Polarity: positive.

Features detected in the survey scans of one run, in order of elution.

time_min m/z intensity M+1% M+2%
4.03 111.022 2.9e1 - -
4.03 155.070 2.5e1 - -
4.04 272.101 6.9e1 - -
4.04 661.258 1.3e1 - -
4.05 1746.187 7.0e1 - -
4.05 1184.118 6.5e1 - -
4.05 665.030 5.2e1 - -
4.05 664.021 4.9e1 - -
4.05 591.564 4.2e1 - -
4.05 603.070 3.6e1 - -
4.05 659.042 1.9e1 - -
4.06 1151.179 7.3e1 - -
4.06 445.082 4.9e1 - -
4.06 1863.779 2.7e1 - -
4.06 1715.258 2.6e1 - -
4.06 572.213 2.1e1 - -
4.06 620.034 1.8e1 - -
4.07 1521.126 5.6e1 - -
4.07 1748.186 5.6e1 - -
4.08 1068.024 7.6e1 102 -
4.08 787.158 7.4e1 - -
4.08 339.591 3.4e1 - -
4.08 361.034 2.5e1 - -
4.08 478.530 1.6e1 - -
4.09 293.054 4.7e1 - -
4.09 925.126 3.6e1 - -
4.10 481.953 2.7e1 - -
4.11 612.108 6.9e1 52 -
4.11 841.012 3.9e1 - -
4.11 592.207 1.8e1 - -
4.13 151.040 4.2e1 - -
4.15 618.014 7.7e1 - -
4.15 1151.181 5.7e1 - -
4.16 569.137 7.2e1 - -
4.16 1182.111 7.1e1 - -
4.16 619.029 5.9e1 - -
4.16 603.055 3.9e1 - -
4.16 566.520 3.7e1 - -
4.16 128.954 3.3e1 - -
4.16 610.221 3.3e1 - -
